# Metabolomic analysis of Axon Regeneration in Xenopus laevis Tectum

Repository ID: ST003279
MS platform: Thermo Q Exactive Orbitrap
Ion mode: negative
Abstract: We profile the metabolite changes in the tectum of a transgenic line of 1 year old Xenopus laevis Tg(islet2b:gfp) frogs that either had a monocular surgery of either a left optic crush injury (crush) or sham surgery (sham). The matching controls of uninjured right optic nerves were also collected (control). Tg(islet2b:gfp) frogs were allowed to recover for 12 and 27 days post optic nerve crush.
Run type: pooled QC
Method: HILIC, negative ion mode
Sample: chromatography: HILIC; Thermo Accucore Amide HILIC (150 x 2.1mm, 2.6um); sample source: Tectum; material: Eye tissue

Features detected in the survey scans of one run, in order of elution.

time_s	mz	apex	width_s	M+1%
430	231.9315	8.6e2	16	-
430	120.9267	8.5e2	13	-
430	87.7245	8.3e2	48	-
430	394.8912	6.2e2	48	-
430	222.0801	6.0e2	16	-
430	344.9794	5.7e2	11	-
430	207.8364	5.0e2	17	-
433	170.8701	1.3e4	11	-
433	136.8621	9.8e3	13	-
433	258.9161	4.5e3	13	-
433	189.9310	3.8e3	9	-
433	166.8325	2.9e3	9	-
433	146.9377	2.7e3	8	-
433	204.9437	2.4e3	8	-
433	126.8800	2.3e3	11	-
433	162.9117	2.1e3	16	-
433	128.8770	1.5e3	8	-
433	174.8643	1.3e3	20	-
433	184.8859	1.3e3	14	-
433	322.8934	1.2e3	20	-
433	186.9176	1.0e3	34	-
433	189.8575	9.7e2	17	-
433	142.9953	8.9e2	9	-
433	186.8830	8.7e2	14	-
433	249.9419	7.9e2	14	-
433	194.9148	7.5e2	14	-
433	188.9325	7.0e2	26	-
433	272.9318	6.8e2	16	-
433	223.0498	6.8e2	13	-
433	206.9441	5.6e2	9	-
435	87.7276	5.6e2	20	-
435	70.6221	2.3e2	28	-
436	92.0058	7.4e3	6	-
436	82.9529	6.4e3	6	-
436	92.9268	3.8e3	8	-
436	89.0232	2.9e3	8	-
436	93.0067	2.6e3	6	-
436	107.9927	2.4e3	20	-
438	87.7269	5.6e2	45	-
438	317.9515	3.4e2	12	-
